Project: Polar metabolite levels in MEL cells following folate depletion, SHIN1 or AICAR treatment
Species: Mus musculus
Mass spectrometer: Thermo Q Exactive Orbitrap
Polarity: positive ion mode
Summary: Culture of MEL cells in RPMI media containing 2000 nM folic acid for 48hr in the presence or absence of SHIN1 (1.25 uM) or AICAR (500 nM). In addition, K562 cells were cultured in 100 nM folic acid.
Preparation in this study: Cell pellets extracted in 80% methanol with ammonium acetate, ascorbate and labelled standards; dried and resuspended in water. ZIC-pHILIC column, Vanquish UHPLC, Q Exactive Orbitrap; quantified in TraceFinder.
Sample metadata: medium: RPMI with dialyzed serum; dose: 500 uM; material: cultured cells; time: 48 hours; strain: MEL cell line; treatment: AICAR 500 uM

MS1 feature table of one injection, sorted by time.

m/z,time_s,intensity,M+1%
244.043,152,4.8e5,-
124.076,152,4.6e5,-
279.159,152,4.5e5,7
192.050,152,4.3e5,-
103.039,152,4.3e5,-
188.092,152,4.2e5,-
149.071,152,3.7e5,-
212.067,152,3.6e5,-
326.144,152,3.4e5,-
801.620,152,3.2e5,-
251.114,152,2.4e5,-
277.043,152,4.5e5,-
302.135,152,3.3e5,-
198.076,154,1.2e6,-
198.053,154,1.0e6,-
787.665,154,8.1e5,-
271.056,154,8.1e5,-
166.061,154,5.5e5,-
303.119,154,5.1e5,-
276.196,154,4.2e5,-
313.103,154,3.9e5,-
213.099,154,3.7e5,-
281.106,154,3.5e5,-
303.045,154,3.3e5,-
270.098,154,3.0e5,-
267.091,154,2.6e5,-
257.064,154,2.4e5,-
145.076,155,9.6e5,-
198.040,155,5.0e5,-
283.122,155,2.4e5,-
234.061,156,2.2e6,-
222.040,156,1.7e6,-
212.103,156,1.6e6,-
230.139,156,6.8e5,-
307.069,156,6.6e5,6
130.159,156,3.9e5,-
168.066,156,3.8e5,-
261.080,156,3.7e5,-
338.108,156,3.5e5,-
218.103,156,3.3e5,-
120.066,156,3.2e5,-
265.103,156,3.1e5,-
346.311,156,3.1e5,-
112.039,156,2.9e5,-
251.114,156,2.4e5,-
197.092,158,1.5e6,-
138.091,158,8.1e5,-
208.082,158,6.9e5,-
128.034,158,6.2e5,-
315.015,158,6.1e5,-
156.139,158,5.0e5,-
186.076,158,4.5e5,-
381.104,158,4.0e5,-
788.672,158,3.9e5,-
243.061,158,3.4e5,-
174.087,158,3.2e5,-
254.077,158,3.1e5,-
273.079,158,2.5e5,-
258.125,158,4.8e5,-
127.043,159,1.4e6,-
127.039,159,9.2e5,-
200.067,159,8.5e5,-
249.061,159,8.4e5,-
786.658,159,5.1e5,-
337.124,159,4.0e5,-
317.013,159,2.9e5,-
229.118,161,1.6e6,-
183.113,161,1.1e6,-
74.096,161,3.2e5,-
277.055,161,3.2e5,-
203.067,161,2.6e5,-
271.043,161,6.9e5,-
121.061,162,7.7e5,-
96.021,162,7.7e5,-
254.186,162,6.9e5,-
334.338,162,4.2e5,-
256.043,162,4.1e5,-
360.104,162,3.6e5,-
753.561,162,3.4e5,-
348.083,162,3.0e5,-
304.300,164,1.8e6,24
149.032,164,1.5e6,-
89.060,164,8.5e5,-
266.114,164,6.7e5,-
173.083,164,6.5e5,-
401.069,164,6.5e5,-
91.717,164,6.4e5,-
748.580,164,5.1e5,-
348.326,164,5.0e5,-
312.326,164,3.3e5,-
234.156,164,2.9e5,-
725.531,164,2.9e5,-
358.207,164,2.7e5,-
315.071,164,2.6e5,-
171.069,165,1.8e6,-
121.040,165,1.2e6,-
162.076,165,9.5e5,-
251.088,165,6.8e5,-
95.060,165,5.1e5,-
461.349,165,4.2e5,-
260.113,165,4.2e5,-
275.075,165,4.1e5,-
332.109,165,4.0e5,-
251.064,165,3.1e5,-
355.064,165,3.1e5,-
387.121,165,2.8e5,-
279.119,165,2.7e5,-
333.093,165,2.6e5,-
200.079,166,6.1e5,-
341.109,166,5.4e5,-
206.103,166,5.0e5,-
259.129,166,4.2e5,-
248.113,166,4.1e5,-
813.621,166,3.8e5,-
279.059,166,3.2e5,-
379.087,166,2.8e5,-
178.107,166,2.7e5,-
384.114,166,2.6e5,-
340.114,166,2.6e5,-
157.097,168,2.3e6,-
228.087,168,2.0e6,-
153.066,168,1.6e6,-
228.098,168,1.6e6,-
171.070,168,1.4e6,-
396.114,168,1.3e6,14
288.119,168,1.2e6,-
119.079,168,1.2e6,-
193.058,168,6.5e5,-
240.051,168,5.9e5,-
182.045,168,4.6e5,-
247.045,168,4.3e5,-
171.017,168,4.3e5,-
129.066,168,4.0e5,-
366.103,168,3.2e5,-
797.625,168,3.1e5,-
433.107,168,3.0e5,-
174.040,168,2.9e5,-
130.086,169,1.9e6,-
131.082,169,9.9e5,-
173.080,169,9.3e5,-
87.052,169,9.2e5,-
262.112,169,5.1e5,-
169.025,169,5.0e5,-
258.080,169,4.6e5,-
317.098,169,4.2e5,-
205.082,169,4.0e5,-
305.134,169,3.0e5,-
757.556,169,3.0e5,-
442.137,169,3.0e5,-
270.072,169,2.7e5,-
330.130,169,2.5e5,-
191.055,171,1.9e6,-
223.093,171,1.7e6,-
111.055,171,1.7e6,-
231.048,171,9.9e5,-
259.043,171,9.0e5,-
330.066,171,7.1e5,5
159.029,171,6.5e5,-
203.066,171,5.3e5,-
184.024,171,5.3e5,-
202.108,171,5.0e5,-
207.050,171,5.0e5,-
214.082,171,4.7e5,-
238.092,171,4.4e5,-
439.137,171,3.9e5,19
136.062,171,3.4e5,-
157.050,171,3.3e5,-
253.082,171,3.1e5,-
749.622,171,3.0e5,-
76.039,171,3.0e5,-
379.099,171,2.9e5,-
251.124,171,2.7e5,-
310.065,171,2.6e5,-
276.108,171,2.6e5,-
288.083,172,2.3e6,10
266.087,172,2.2e6,11
202.180,172,2.1e6,-
298.097,172,1.6e6,-
145.061,172,1.3e6,-
156.066,172,1.3e6,-
315.082,172,1.1e6,-
162.088,172,9.5e5,-
154.098,172,6.7e5,-
230.085,172,6.5e5,-
213.124,172,5.7e5,-
226.035,172,5.5e5,-
244.022,172,4.6e5,-
167.045,172,4.6e5,-
470.132,172,4.5e5,10
299.105,172,4.1e5,-
140.071,172,4.0e5,-
128.034,172,3.9e5,-
229.155,172,3.8e5,-
237.061,172,3.6e5,-
327.066,172,3.6e5,-
140.034,172,3.5e5,-
440.121,172,3.4e5,-
296.151,172,3.1e5,-
358.061,172,3.0e5,-
354.120,172,3.0e5,14
